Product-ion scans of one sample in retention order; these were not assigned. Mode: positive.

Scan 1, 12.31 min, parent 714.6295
640.378 ... 417
641.357 ... 164
694.398 ... 59
695.465 ... 56
696.357 ... 1000
696.576 ... 146
697.306 ... 503

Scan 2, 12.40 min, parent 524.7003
280.209 ... 127
283.063 ... 274
313.289 ... 897
314.258 ... 172
327.239 ... 854
331.317 ... 205
337.113 ... 215
355.092 ... 137
358.163 ... 167
359.206 ... 1000
359.690 ... 523
360.160 ... 637
360.691 ... 384
405.165 ... 316
413.207 ... 152
423.169 ... 123
452.221 ... 121
454.038 ... 287
455.049 ... 141
463.236 ... 119
464.288 ... 138
467.262 ... 122
469.217 ... 166
479.279 ... 588
480.265 ... 149
485.085 ... 176
489.220 ... 130
503.428 ... 180
505.181 ... 204
505.385 ... 273
505.743 ... 193
506.330 ... 287
507.319 ... 288
508.157 ... 194
509.122 ... 371
510.964 ... 187

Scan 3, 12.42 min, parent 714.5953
313.224 ... 57
332.099 ... 67
334.157 ... 547
335.133 ... 106
365.140 ... 72
375.134 ... 109
432.328 ... 58
433.117 ... 140
459.236 ... 88
483.432 ... 61
542.259 ... 64
550.320 ... 79
557.192 ... 57
612.286 ... 85
614.255 ... 73
640.376 ... 252
641.390 ... 71
650.791 ... 63
667.288 ... 63
669.243 ... 58
670.413 ... 84
678.218 ... 64
685.283 ... 69
691.960 ... 72
694.065 ... 62
694.405 ... 156
694.995 ... 84
695.316 ... 142
695.655 ... 76
696.292 ... 1000
696.500 ... 290
696.759 ... 58
697.201 ... 581
697.382 ... 95
704.656 ... 74
712.594 ... 121

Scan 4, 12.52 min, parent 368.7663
119.084 ... 430
137.089 ... 672
145.020 ... 146
175.209 ... 224
185.959 ... 289
187.145 ... 168
199.178 ... 183
202.115 ... 157
207.241 ... 393
220.832 ... 144
229.210 ... 109
232.834 ... 184
243.115 ... 246
259.084 ... 159
271.209 ... 709
285.334 ... 323
293.303 ... 218
299.116 ... 75
305.272 ... 202
309.017 ... 63
310.178 ... 217
311.302 ... 101
312.806 ... 140
314.746 ... 253
321.929 ... 282
322.772 ... 280
325.272 ... 298
327.239 ... 512
329.083 ... 423
344.193 ... 450
346.303 ... 1000
348.178 ... 289
349.277 ... 431
352.358 ... 802
355.178 ... 222

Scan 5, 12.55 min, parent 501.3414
255.210 ... 691
282.107 ... 128
283.265 ... 197
300.982 ... 188
360.107 ... 127
387.126 ... 324
390.293 ... 141
427.223 ... 140
429.313 ... 134
436.011 ... 556
437.068 ... 145
437.870 ... 136
439.243 ... 178
441.269 ... 268
453.227 ... 259
454.014 ... 523
455.024 ... 156
455.263 ... 190
456.061 ... 217
459.439 ... 166
461.212 ... 132
465.263 ... 435
467.304 ... 156
475.207 ... 133
480.357 ... 142
480.915 ... 130
481.239 ... 377
481.464 ... 139
482.309 ... 1000
482.849 ... 319
483.257 ... 916
483.432 ... 148
484.271 ... 354
485.214 ... 375
492.738 ... 164
499.313 ... 357

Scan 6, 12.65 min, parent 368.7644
108.928 ... 66
110.109 ... 64
117.147 ... 70
147.118 ... 87
155.022 ... 103
163.084 ... 65
169.178 ... 63
211.178 ... 63
217.203 ... 120
224.056 ... 68
239.272 ... 66
243.147 ... 97
255.254 ... 150
272.178 ... 63
273.147 ... 66
284.178 ... 83
305.834 ... 173
309.233 ... 97
311.133 ... 89
322.112 ... 182
324.282 ... 1000
325.027 ... 66
325.285 ... 105
326.080 ... 209
326.678 ... 61
328.102 ... 108
344.203 ... 146
345.305 ... 130
346.157 ... 120
346.671 ... 130
347.807 ... 75
349.215 ... 150
350.174 ... 73
350.336 ... 70
352.313 ... 188
356.678 ... 146

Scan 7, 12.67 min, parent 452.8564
310.319 ... 114
312.354 ... 1000

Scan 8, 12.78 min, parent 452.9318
244.264 ... 62
309.160 ... 48
310.307 ... 116
312.354 ... 1000
313.342 ... 190
411.087 ... 42
413.135 ... 165
431.816 ... 41
433.310 ... 73
435.093 ... 45
435.308 ... 84
436.255 ... 48

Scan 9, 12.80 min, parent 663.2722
382.308 ... 335
383.356 ... 121
489.356 ... 83
495.272 ... 132
543.289 ... 65
551.243 ... 499
551.441 ... 47
552.265 ... 245
607.294 ... 1000
608.284 ... 341
647.387 ... 62
661.378 ... 356

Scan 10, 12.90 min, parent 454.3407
272.220 ... 59
295.221 ... 49
309.089 ... 83
311.107 ... 76
312.366 ... 135
325.120 ... 79
411.170 ... 120
412.084 ... 67
412.288 ... 55
412.655 ... 48
413.201 ... 1000
414.223 ... 204
415.237 ... 76
431.163 ... 41
431.846 ... 121
432.111 ... 101
432.473 ... 115
432.729 ... 116
433.205 ... 220
434.077 ... 147
434.302 ... 110
434.861 ... 80
436.134 ... 40
437.253 ... 48
437.683 ... 46
450.253 ... 43
452.513 ... 103

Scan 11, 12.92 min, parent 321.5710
109.129 ... 80
121.155 ... 59
123.092 ... 124
137.117 ... 84
149.176 ... 78
151.153 ... 47
163.111 ... 76
165.124 ... 97
181.069 ... 59
205.146 ... 40
207.149 ... 47
219.143 ... 76
253.811 ... 45
301.752 ... 85
303.273 ... 1000
304.178 ... 187
313.678 ... 62

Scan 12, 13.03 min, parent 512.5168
228.217 ... 177
256.253 ... 872
257.240 ... 144
283.257 ... 1000
284.248 ... 215
311.306 ... 284
325.209 ... 45
327.140 ... 71
455.183 ... 91
457.991 ... 48
494.310 ... 187
495.367 ... 62

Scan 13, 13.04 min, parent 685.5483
283.284 ... 119
311.133 ... 160
324.913 ... 137
339.131 ... 118
354.989 ... 157
375.134 ... 131
384.241 ... 131
403.158 ... 196
405.186 ... 229
428.999 ... 498
430.023 ... 258
473.219 ... 109
477.121 ... 108
515.240 ... 319
523.467 ... 181
527.297 ... 106
530.054 ... 112
537.460 ... 137
540.205 ... 127
567.275 ... 341
568.292 ... 165
622.200 ... 208
625.385 ... 357
626.359 ... 176
643.353 ... 107
648.200 ... 113
649.225 ... 120
665.235 ... 159
666.572 ... 1000
666.976 ... 225
667.541 ... 460
668.216 ... 148
668.573 ... 279
669.201 ... 150
675.378 ... 220
683.358 ... 422

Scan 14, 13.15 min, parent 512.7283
228.194 ... 125
230.091 ... 43
256.253 ... 928
257.312 ... 194
269.233 ... 48
271.323 ... 46
283.280 ... 1000
284.296 ... 295
285.137 ... 41
311.316 ... 290
312.775 ... 41
315.053 ... 91
325.112 ... 51
327.165 ... 250
411.174 ... 50
413.144 ... 60
440.287 ... 53
453.228 ... 76
455.271 ... 63
457.216 ... 47
458.048 ... 136
470.243 ... 51
471.296 ... 86
477.266 ... 160
492.982 ... 49
493.347 ... 90
494.401 ... 146
495.367 ... 227
496.329 ... 91
496.805 ... 60
505.619 ... 45

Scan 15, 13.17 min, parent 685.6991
355.030 ... 89
366.118 ... 79
399.206 ... 100
403.227 ... 95
427.295 ... 107
428.960 ... 256
430.026 ... 194
430.991 ... 232
431.988 ... 85
474.185 ... 76
512.395 ... 84
513.298 ... 129
515.320 ... 474
523.338 ... 137
527.342 ... 116
541.351 ... 121
543.314 ... 103
567.302 ... 124
587.330 ... 113
599.416 ... 94
637.989 ... 84
642.409 ... 123
643.285 ... 107
647.568 ... 137
648.337 ... 78
649.466 ... 85
651.300 ... 94
665.461 ... 248
666.564 ... 1000
666.719 ... 96
667.580 ... 549
668.318 ... 161
668.854 ... 125
680.589 ... 89
683.409 ... 636
683.622 ... 100

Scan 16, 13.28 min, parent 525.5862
256.183 ... 58
269.253 ... 47
270.285 ... 1000
271.194 ... 105
283.251 ... 864
284.232 ... 137
288.257 ... 49
297.263 ... 96
298.250 ... 85
327.160 ... 151
464.278 ... 71
478.296 ... 50
480.201 ... 51
506.289 ... 63
507.365 ... 876
508.357 ... 382
509.328 ... 162

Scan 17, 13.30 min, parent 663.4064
380.325 ... 919
381.312 ... 334
382.273 ... 47
405.184 ... 99
481.278 ... 40
489.302 ... 172
490.227 ... 54
495.231 ... 112
543.343 ... 45
551.265 ... 677
552.270 ... 237
607.289 ... 1000
608.265 ... 354
643.380 ... 48
646.214 ... 71
647.341 ... 86
661.407 ... 392

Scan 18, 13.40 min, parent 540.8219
256.268 ... 779
257.227 ... 167
258.299 ... 44
283.243 ... 171
284.315 ... 256
285.280 ... 41
311.291 ... 1000
312.276 ... 172

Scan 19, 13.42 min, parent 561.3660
281.301 ... 488
341.282 ... 219
393.285 ... 122
399.297 ... 90
405.176 ... 100
433.265 ... 214
441.107 ... 122
449.041 ... 130
450.092 ... 96
467.076 ... 143
479.068 ... 144
495.116 ... 497
496.072 ... 110
497.051 ... 178
498.123 ... 105
502.149 ... 86
503.122 ... 104
504.220 ... 426
507.019 ... 728
508.037 ... 117
508.954 ... 149
509.241 ... 97
513.066 ... 1000
514.082 ... 275
515.044 ... 381
525.080 ... 361
526.090 ... 121
534.486 ... 85
536.320 ... 96
541.189 ... 136
542.469 ... 113
543.076 ... 144
545.227 ... 142
546.216 ... 91
548.229 ... 112
559.248 ... 310

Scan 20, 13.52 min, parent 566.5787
254.248 ... 46
315.087 ... 45
341.293 ... 1000
342.285 ... 246
343.285 ... 48
357.245 ... 75
386.719 ... 88
387.209 ... 903
387.700 ... 411
388.195 ... 510
388.720 ... 221
389.236 ... 203
415.175 ... 117
417.203 ... 44
435.269 ... 43
463.340 ... 42
494.360 ... 41
507.136 ... 75
507.396 ... 50
547.221 ... 75
549.246 ... 44
551.292 ... 383
551.484 ... 86

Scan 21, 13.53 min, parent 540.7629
243.060 ... 44
256.245 ... 892
258.269 ... 41
283.301 ... 216
284.288 ... 379
285.326 ... 100
311.348 ... 771
312.364 ... 197
327.129 ... 126
368.270 ... 52
482.128 ... 47
485.356 ... 1000
496.256 ... 68
500.144 ... 56
516.730 ... 48
517.213 ... 42
518.351 ... 43
518.590 ... 45
521.378 ... 125
522.051 ... 67
522.347 ... 94
523.251 ... 135
524.240 ... 109
532.262 ... 40
532.749 ... 60

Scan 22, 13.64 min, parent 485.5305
177.084 ... 243
186.974 ... 196
242.107 ... 206
283.241 ... 210
286.179 ... 305
305.185 ... 528
311.238 ... 242
316.306 ... 302
321.001 ... 444
329.100 ... 481
343.022 ... 195
355.112 ... 425
356.178 ... 274
357.285 ... 263
371.991 ... 201
373.022 ... 434
378.240 ... 233
392.219 ... 287
399.272 ... 242
401.211 ... 218
424.334 ... 209
425.242 ... 387
427.247 ... 244
439.198 ... 399
440.413 ... 412
441.116 ... 260
441.438 ... 227
444.267 ... 409
449.086 ... 251
466.377 ... 636
467.363 ... 359
469.050 ... 382
471.941 ... 579
476.335 ... 310
481.492 ... 307
483.273 ... 1000

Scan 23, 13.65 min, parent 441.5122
145.038 ... 263
149.179 ... 316
159.168 ... 269
173.212 ... 272
177.197 ... 252
185.040 ... 284
187.094 ... 390
191.141 ... 336
203.108 ... 244
204.053 ... 282
211.107 ... 379
215.118 ... 333
231.142 ... 243
233.133 ... 972
234.242 ... 281
235.143 ... 811
253.126 ... 262
259.123 ... 272
287.206 ... 573
288.123 ... 365
315.171 ... 416
327.297 ... 441
347.304 ... 336
394.335 ... 341
395.218 ... 339
399.105 ... 514
405.024 ... 319
405.286 ... 363
409.116 ... 301
412.995 ... 361
421.299 ... 364
422.866 ... 255
423.427 ... 1000
424.424 ... 318
433.320 ... 415
439.270 ... 597

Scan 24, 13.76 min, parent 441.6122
145.163 ... 189
149.120 ... 161
185.155 ... 253
235.261 ... 179
241.183 ... 215
252.961 ... 139
259.093 ... 178
261.059 ... 413
283.322 ... 146
285.260 ... 281
289.104 ... 198
299.206 ... 193
315.035 ... 263
316.280 ... 219
336.247 ... 265
340.254 ... 146
341.133 ... 198
382.379 ... 206
385.394 ... 260
388.272 ... 188
393.991 ... 162
395.217 ... 154
397.119 ... 212
398.847 ... 194
399.115 ... 247
400.163 ... 262
401.221 ... 226
403.251 ... 185
405.235 ... 262
413.247 ... 130
416.797 ... 266
418.514 ... 169
423.255 ... 1000
423.881 ... 341
424.369 ... 364
433.146 ... 224

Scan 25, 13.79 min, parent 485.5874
170.965 ... 323
228.135 ... 313
244.138 ... 263
245.098 ... 381
255.249 ... 481
256.117 ... 321
274.981 ... 265
305.073 ... 883
311.186 ... 280
311.369 ... 280
313.241 ... 267
314.991 ... 312
330.275 ... 372
337.118 ... 262
359.159 ... 265
374.237 ... 262
398.269 ... 385
427.414 ... 582
429.367 ... 761
437.425 ... 322
438.418 ... 451
439.336 ... 405
440.063 ... 359
440.281 ... 280
441.183 ... 288
443.201 ... 812
445.050 ... 545
446.493 ... 279
450.300 ... 271
463.044 ... 294
463.751 ... 428
466.055 ... 592
466.481 ... 643
467.147 ... 718
467.340 ... 729
469.260 ... 1000

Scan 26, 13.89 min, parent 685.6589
283.269 ... 347
404.116 ... 219
405.145 ... 325
407.239 ... 335
422.187 ... 193
429.011 ... 1000
431.055 ... 282
489.241 ... 196
497.211 ... 225
501.304 ... 227
513.360 ... 424
515.206 ... 465
515.404 ... 400
517.253 ... 320
538.206 ... 216
601.263 ... 240
604.270 ... 233
619.711 ... 311
622.166 ... 208
623.326 ... 209
640.406 ... 280
642.958 ... 196
645.002 ... 214
647.334 ... 211
649.371 ... 811
651.264 ... 231
665.416 ... 246
666.364 ... 372
667.032 ... 246
667.434 ... 474
668.047 ... 518
668.316 ... 583
668.956 ... 371
669.310 ... 427
683.250 ... 718
683.489 ... 667

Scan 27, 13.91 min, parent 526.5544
256.171 ... 126
270.236 ... 507
271.170 ... 140
282.203 ... 146
283.277 ... 441
284.262 ... 151
298.364 ... 107
300.300 ... 95
327.145 ... 1000
353.246 ... 76
379.234 ... 142
381.360 ... 83
393.185 ... 77
397.265 ... 85
411.313 ... 75
447.198 ... 745
448.273 ... 233
449.337 ... 87
465.319 ... 78
468.313 ... 108
469.371 ... 104
470.337 ... 81
478.711 ... 89
479.132 ... 109
481.151 ... 81
484.189 ... 293
485.240 ... 187
486.034 ... 180
498.460 ... 93
507.287 ... 260
508.304 ... 205
508.536 ... 96
509.308 ... 430
509.784 ... 98
510.290 ... 299
524.645 ... 78

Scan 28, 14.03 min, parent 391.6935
113.150 ... 101
149.014 ... 1000
149.982 ... 85
167.061 ... 178
260.312 ... 70
260.865 ... 67
279.067 ... 387
281.108 ... 49

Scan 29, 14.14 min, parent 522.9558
268.316 ... 67
270.320 ... 818
271.283 ... 152
298.349 ... 1000
298.728 ... 44
299.349 ... 158
300.354 ... 75
482.152 ... 71
505.425 ... 62

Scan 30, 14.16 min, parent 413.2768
171.027 ... 152
185.125 ... 76
188.961 ... 184
190.033 ... 46
191.175 ... 42
200.988 ... 72
203.147 ... 53
235.164 ... 67
259.053 ... 51
267.171 ... 54
268.159 ... 80
269.202 ... 76
283.258 ... 65
301.072 ... 1000
302.092 ... 150
307.148 ... 47
321.997 ... 56
324.991 ... 49
327.273 ... 47
335.223 ... 51
341.193 ... 67
370.660 ... 51
393.280 ... 439
394.273 ... 204
395.270 ... 41
395.807 ... 52
396.458 ... 98
411.335 ... 182

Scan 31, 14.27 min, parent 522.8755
283.341 ... 64
298.357 ... 1000
299.285 ... 182
307.104 ... 57
313.342 ... 46
322.130 ... 126
337.144 ... 48
351.174 ... 159
367.202 ... 161
368.117 ... 55
394.117 ... 45
434.289 ... 60
463.250 ... 92
475.349 ... 41
477.265 ... 169
479.282 ... 52
482.021 ... 113
487.149 ... 49
503.084 ... 52
503.292 ... 121
504.149 ... 58
505.241 ... 94
506.430 ... 76
507.338 ... 53
521.344 ... 59

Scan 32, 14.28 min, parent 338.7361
111.104 ... 60
121.141 ... 64
123.149 ... 85
125.060 ... 44
135.123 ... 55
142.129 ... 55
149.039 ... 56
163.198 ... 94
170.068 ... 55
177.193 ... 44
184.991 ... 42
191.179 ... 57
205.204 ... 41
212.238 ... 81
219.142 ... 50
233.149 ... 62
240.133 ... 44
265.094 ... 64
282.299 ... 76
303.275 ... 858
304.314 ... 131
321.286 ... 1000
322.296 ... 92

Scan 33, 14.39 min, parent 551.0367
298.335 ... 1000
299.359 ... 201

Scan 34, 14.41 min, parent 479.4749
166.897 ... 72
169.897 ... 105
197.092 ... 1000
215.037 ... 116
216.173 ... 63
247.156 ... 82
265.136 ... 70
278.155 ... 61
283.305 ... 79
295.172 ... 85
311.097 ... 123
312.300 ... 75
335.268 ... 112
336.116 ... 85
337.089 ... 77
351.081 ... 127
367.053 ... 109
374.129 ... 99
384.398 ... 74
402.366 ... 72
419.263 ... 86
421.146 ... 73
421.392 ... 80
433.272 ... 115
435.299 ... 256
436.524 ... 63
439.244 ... 111
440.147 ... 76
441.138 ... 69
457.369 ... 185
458.787 ... 110
460.284 ... 134
462.266 ... 141
462.422 ... 101
463.383 ... 271
471.249 ... 85

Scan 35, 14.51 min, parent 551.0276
298.327 ... 1000
313.362 ... 42

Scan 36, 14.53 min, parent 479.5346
157.078 ... 168
197.081 ... 1000
198.156 ... 131
218.067 ... 128
239.095 ... 386
260.147 ... 146
265.180 ... 248
307.111 ... 175
315.163 ... 183
330.681 ... 134
338.136 ... 167
343.188 ... 118
347.077 ... 161
351.134 ... 171
375.212 ... 124
380.191 ... 139
380.712 ... 147
384.053 ... 125
405.234 ... 132
409.214 ... 184
419.417 ... 179
420.294 ... 125
421.342 ... 205
433.178 ... 421
435.321 ... 496
437.227 ... 263
443.212 ... 119
458.291 ... 472
458.804 ... 275
459.326 ... 144
460.168 ... 133
460.521 ... 208
461.262 ... 310
462.360 ... 270
463.271 ... 317
472.147 ... 115

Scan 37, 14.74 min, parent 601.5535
194.022 ... 113
265.209 ... 176
275.145 ... 120
295.318 ... 214
319.209 ... 147
321.054 ... 157
339.166 ... 179
371.195 ... 132
403.197 ... 129
415.168 ... 1000
416.182 ... 232
417.235 ... 220
445.195 ... 120
459.304 ... 158
475.205 ... 218
483.298 ... 997
483.492 ... 202
484.291 ... 189
513.182 ... 132
513.448 ... 147
523.457 ... 162
528.359 ... 186
544.216 ... 125
545.213 ... 164
557.322 ... 854
558.411 ... 108
559.329 ... 215
569.320 ... 159
570.334 ... 122
582.243 ... 317
583.090 ... 231
583.319 ... 440
584.055 ... 161
584.286 ... 173
585.341 ... 357
599.321 ... 488

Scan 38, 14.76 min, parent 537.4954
197.072 ... 161
213.034 ... 93
253.992 ... 42
255.116 ... 1000
256.110 ... 122
425.190 ... 43
471.358 ... 49
477.386 ... 70
491.112 ... 67
491.341 ... 128
492.341 ... 66
492.908 ... 47
493.286 ... 49
497.317 ... 92
520.506 ... 78
526.992 ... 40
535.282 ... 56

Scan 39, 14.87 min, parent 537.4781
197.140 ... 190
213.045 ... 89
239.069 ... 66
253.113 ... 45
255.139 ... 1000
256.137 ... 111
283.289 ... 52
284.181 ... 43
307.116 ... 42
351.054 ... 61
354.173 ... 43
367.178 ... 45
391.978 ... 42
392.174 ... 52
393.088 ... 49
407.209 ... 72
425.046 ... 43
425.377 ... 44
426.147 ... 51
441.069 ... 49
477.293 ... 76
478.232 ... 46
478.991 ... 99
490.355 ... 50
491.189 ... 224
491.413 ... 176
492.360 ... 91
493.079 ... 57
495.202 ... 78
496.168 ... 94
497.206 ... 571
501.201 ... 50
518.430 ... 43
519.133 ... 49
520.417 ... 83
521.245 ... 148

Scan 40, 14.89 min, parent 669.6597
315.058 ... 167
333.067 ... 120
445.186 ... 638
446.169 ... 163
557.278 ... 1000
558.299 ... 295
559.337 ... 48
667.411 ... 61

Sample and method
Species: Fungi
Mass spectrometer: amaZon X
Preparation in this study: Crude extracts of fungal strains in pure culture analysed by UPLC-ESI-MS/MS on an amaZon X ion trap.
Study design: Crude extracts of many fungal strains isolated from plant root endosphere were profiled by UPLC-ESI-MS/MS for chemotaxonomy. Each run is a different strain in pure culture.
Sample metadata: setting: root endosphere isolate; material: crude extract of pure fungal culture; method: UPLC-ESI-MS/MS, amaZon X
Data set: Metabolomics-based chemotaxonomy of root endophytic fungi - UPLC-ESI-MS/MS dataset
